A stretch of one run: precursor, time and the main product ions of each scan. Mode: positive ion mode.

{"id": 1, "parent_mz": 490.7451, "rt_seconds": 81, "mz_array": [110.069,116.070,120.079,129.102,217.133,244.129,245.128,261.123,341.182,360.687,361.190,361.691,488.253], "intensity_array": [81,133,77,59,52,111,90,53,78,999,378,72,86]}

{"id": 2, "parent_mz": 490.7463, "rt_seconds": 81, "mz_array": [110.070,116.070,120.080,129.102,217.134,244.129,245.129,261.124,341.181,360.687,361.190,361.688,488.249], "intensity_array": [99,117,83,95,66,97,103,48,92,999,409,91,81]}

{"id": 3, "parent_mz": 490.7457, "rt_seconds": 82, "mz_array": [84.080,110.070,116.070,120.080,129.101,217.133,244.129,245.130,341.183,360.687,361.190,361.690,488.250], "intensity_array": [40,109,116,68,92,47,127,88,65,999,377,75,87]}

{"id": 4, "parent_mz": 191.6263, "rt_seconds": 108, "mz_array": [83.059,86.095,93.045,110.070,138.066,166.062,175.123,177.053,178.133], "intensity_array": [69,602,51,999,54,45,40,53,72]}

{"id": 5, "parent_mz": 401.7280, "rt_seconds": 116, "mz_array": [84.080,110.070,112.086,115.086,129.101,130.049,136.075,147.076,155.116,181.134,182.131,183.114,183.151,226.122,227.104,233.129,244.130,245.133,261.125,271.213,281.198,299.209,338.849,339.181,396.259,399.272], "intensity_array": [483,61,52,46,185,109,293,354,41,73,50,41,54,40,175,93,999,84,86,52,103,212,227,43,107,44]}

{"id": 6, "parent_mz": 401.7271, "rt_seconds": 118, "mz_array": [84.080,129.102,130.049,136.075,147.076,155.117,181.133,183.149,227.103,233.130,244.129,245.132,261.123,266.170,281.197,282.180,299.209,338.850,396.259], "intensity_array": [375,168,141,239,281,59,71,56,166,96,999,88,85,44,86,43,235,63,111]}

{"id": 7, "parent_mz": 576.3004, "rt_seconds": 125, "mz_array": [84.043,98.059,101.071,110.071,120.080,126.054,155.093,166.061,207.124,216.097,217.083,217.121,226.118,234.107,235.120,237.127,245.128,249.099,259.138,266.125,267.128,314.171,315.172,331.162,332.166,363.179,405.722,419.720,420.220,428.215,429.216,468.248,468.747,500.234,573.315,576.297], "intensity_array": [84,57,58,311,252,53,230,50,85,57,57,386,128,52,190,57,314,94,52,248,46,999,148,330,73,149,60,266,142,296,58,141,74,57,76,630]}

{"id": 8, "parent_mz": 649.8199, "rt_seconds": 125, "mz_array": [110.070,148.086,155.093,165.077,166.063,176.082,193.107,204.075,207.124,217.118,218.120,221.104,222.108,235.119,266.125,276.111,278.144,285.101,294.119,310.143,314.172,315.175,332.135,349.162,363.178,388.169,391.168,413.160,493.237,493.743,494.239,541.763,542.266,617.818,647.275,649.819], "intensity_array": [116,45,58,54,60,69,72,54,57,462,47,205,56,163,90,51,49,183,50,83,999,157,48,106,103,66,45,131,225,121,50,157,81,54,49,947]}

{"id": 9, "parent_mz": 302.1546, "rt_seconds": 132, "mz_array": [84.041,84.077,86.094,91.052,98.057,101.068,102.051,107.046,110.067,112.073,115.083,116.066,119.045,120.078,126.052,129.098,130.047,136.072,137.071,147.072,148.075,169.130,197.124,198.126,215.123,227.098,233.123,234.126,244.124,245.128,261.118,262.124], "intensity_array": [704,120,162,65,142,133,80,45,63,46,103,118,59,68,64,102,762,916,116,295,40,476,999,114,220,429,470,47,814,78,255,70]}

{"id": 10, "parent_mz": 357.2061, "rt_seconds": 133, "mz_array": [84.042,84.078,86.094,87.097,101.068,101.104,102.052,115.083,129.062,129.099,130.046,130.102,148.057,169.129,181.129,183.146,197.125,198.120,200.173,210.155,211.141,213.143,226.114,227.118,227.139,228.166,261.140,261.170,294.174,322.170,325.217,339.196,340.196,342.243], "intensity_array": [584,492,993,48,118,63,318,261,42,999,284,53,791,46,81,135,61,144,47,109,45,206,769,74,147,171,218,61,70,56,88,322,46,174]}

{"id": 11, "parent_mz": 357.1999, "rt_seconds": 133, "mz_array": [84.040,84.076,86.092,87.095,101.066,101.101,102.050,110.066,115.081,129.097,130.045,130.100,148.054,181.126,183.143,197.121,198.116,200.168,210.152,211.136,213.139,214.145,226.110,227.113,227.135,228.162,261.135,261.163,294.170,322.164,325.174,325.211,339.190,342.236], "intensity_array": [600,501,994,44,82,45,299,46,230,999,232,63,867,76,143,73,119,59,91,41,204,66,688,71,144,166,172,49,50,71,42,76,355,167]}

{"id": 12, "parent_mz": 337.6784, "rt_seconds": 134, "mz_array": [84.075,86.091,101.101,110.064,116.063,117.066,120.072,129.094,136.068,155.108,181.124,183.140,233.115,261.108,281.180,282.167,299.191,300.193], "intensity_array": [468,61,44,53,999,51,93,257,460,51,103,53,71,50,54,47,303,44]}

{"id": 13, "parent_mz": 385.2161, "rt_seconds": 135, "mz_array": [86.089,110.062,127.076,155.070,156.072,183.135,215.123,216.125,231.154,240.153,268.146,269.148,272.140,328.199,339.215,363.152,385.216], "intensity_array": [282,73,696,999,71,68,907,89,63,347,445,59,296,66,55,44,265]}

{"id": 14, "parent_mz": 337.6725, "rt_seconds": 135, "mz_array": [84.038,84.074,85.075,86.089,91.047,101.100,110.062,116.061,120.071,121.073,126.081,129.092,130.081,136.065,137.066,143.107,155.070,155.105,156.066,181.119,182.117,183.135,191.101,217.098,223.091,233.112,233.148,244.147,261.105,271.193,282.160,299.186,300.188], "intensity_array": [52,478,42,375,46,43,175,999,535,45,43,418,54,439,41,46,65,89,43,106,47,53,90,60,108,105,185,103,46,40,66,233,63]}

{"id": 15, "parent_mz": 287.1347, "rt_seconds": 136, "mz_array": [112.076,113.060,116.059,117.062,120.069,127.074,142.084,155.067,156.081,157.094,169.093,186.118,197.085,214.110,215.113], "intensity_array": [154,52,999,53,117,144,377,63,45,49,140,195,60,635,63]}

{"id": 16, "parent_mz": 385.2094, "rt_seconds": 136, "mz_array": [86.087,110.060,127.074,155.066,156.071,169.118,215.119,216.122,240.149,268.141,272.135,339.208,385.208], "intensity_array": [186,45,419,465,44,50,999,80,127,196,364,43,176]}

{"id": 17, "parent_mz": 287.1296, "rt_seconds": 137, "mz_array": [112.074,113.058,116.057,117.061,120.067,127.071,142.082,155.063,156.076,157.090,169.089,186.114,197.081,214.106,215.109], "intensity_array": [108,55,999,54,117,133,334,65,49,42,117,218,67,553,62]}

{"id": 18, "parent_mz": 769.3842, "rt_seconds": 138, "mz_array": [127.069,155.062,215.112,216.114,272.126,385.196,386.199], "intensity_array": [65,110,619,68,211,999,203]}

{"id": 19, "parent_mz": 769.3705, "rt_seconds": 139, "mz_array": [127.067,155.059,215.107,216.109,272.121,385.189,386.191,766.238], "intensity_array": [56,104,507,57,154,999,186,43]}

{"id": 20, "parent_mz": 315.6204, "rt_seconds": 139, "mz_array": [84.032,84.067,86.083,101.055,102.039,110.055,112.065,115.068,116.053,120.062,129.083,130.029,130.086,139.066,147.055,156.053,158.073,180.082,181.104,183.123,199.081,200.124,201.094,222.093,226.094,226.122,227.069,229.104,229.126,240.099,244.090,245.093,251.115,272.096,304.117,309.147], "intensity_array": [721,394,395,94,267,180,85,79,103,745,999,348,95,85,114,95,79,93,63,61,86,52,76,103,56,51,167,55,62,265,86,69,58,410,57,96]}

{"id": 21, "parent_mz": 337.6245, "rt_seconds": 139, "mz_array": [84.030,120.061,130.028,136.052,143.094,144.098,147.052,171.085,227.066,233.090,244.089,245.091,261.081,268.123], "intensity_array": [75,62,146,105,719,59,195,169,121,186,999,103,158,43]}

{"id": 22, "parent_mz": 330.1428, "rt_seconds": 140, "mz_array": [84.065,86.080,100.093,104.033,118.063,120.059,128.083,129.080,130.042,130.062,147.087,157.104,167.089,171.082,171.118,173.098,175.060,183.117,185.095,185.130,186.134,195.077,203.049,213.084,213.121,217.080,217.116,244.122,284.146,330.142], "intensity_array": [87,512,43,155,81,41,999,126,46,44,57,53,66,47,63,106,112,41,137,424,51,190,90,305,231,270,60,114,80,177]}

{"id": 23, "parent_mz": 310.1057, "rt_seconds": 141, "mz_array": [84.064,86.078,104.031,106.026,116.046,120.056,129.076,130.060,147.083,155.086,201.081,217.091,226.109,244.117,245.082,245.117,279.062,286.108], "intensity_array": [159,73,868,55,123,230,131,87,161,52,44,149,93,999,125,128,49,97]}

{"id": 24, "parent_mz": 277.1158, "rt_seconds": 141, "mz_array": [84.027,84.063,86.078,98.040,100.056,101.047,115.062,126.030,129.075,130.023,131.026,136.047,147.047,169.099,181.099,183.112,184.116,190.102,197.091,197.126,198.089,211.102,212.105,215.095,227.057,244.080,245.083], "intensity_array": [484,70,692,92,42,43,59,65,87,642,52,132,250,252,44,411,56,122,200,41,44,999,152,55,271,632,104]}

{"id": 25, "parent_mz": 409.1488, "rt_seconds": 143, "mz_array": [83.040,86.076,98.072,112.085,139.090,141.105,153.066,167.078,169.093,181.055,195.067,196.070,197.082,215.089,216.092,294.113,298.106,299.108,365.172], "intensity_array": [105,62,67,89,410,64,316,238,190,75,587,46,307,999,84,49,495,64,47]}

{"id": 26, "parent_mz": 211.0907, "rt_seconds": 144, "mz_array": [86.074,98.035,114.062,127.053,138.092,153.027,154.034,155.038,155.115,166.080,183.103,184.105,194.069,195.042,211.091], "intensity_array": [88,31,37,8,51,15,112,14,28,7,107,9,8,16,999]}

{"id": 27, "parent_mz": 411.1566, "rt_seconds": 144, "mz_array": [98.071,112.083,139.087,141.103,153.063,169.090,181.051,195.064,197.079,215.085,216.087,294.107,298.101,299.104,365.162,411.156], "intensity_array": [41,64,47,42,256,195,67,68,305,999,84,45,515,57,45,271]}

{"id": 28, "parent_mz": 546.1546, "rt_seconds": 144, "mz_array": [116.040,136.041,143.082,171.070,183.103,211.090,215.085,233.069,234.073,235.084,261.057,262.060,268.098,279.064,286.104,287.107,376.092,377.095,403.132,431.119,546.156], "intensity_array": [182,364,117,69,87,84,51,466,72,44,764,115,153,88,552,63,999,211,42,66,40]}

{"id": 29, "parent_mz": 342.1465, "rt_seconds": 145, "mz_array": [86.072,183.099,211.087,229.093,230.096,342.147], "intensity_array": [120,110,127,999,126,228]}

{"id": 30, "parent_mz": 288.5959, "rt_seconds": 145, "mz_array": [86.071,110.039,111.041,116.036,117.040,161.063,178.082,223.091,224.094,251.078,252.080], "intensity_array": [234,999,55,729,49,45,257,385,49,446,66]}

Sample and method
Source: Escherichia coli
Acquired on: maXis 4G
Extract: solid-phase extraction, methanol eluate
Material: culture supernatant
Medium: tryptic soy broth
Dataset: AMG Bloom Attack
Tags: bacteria, cultures, bloom
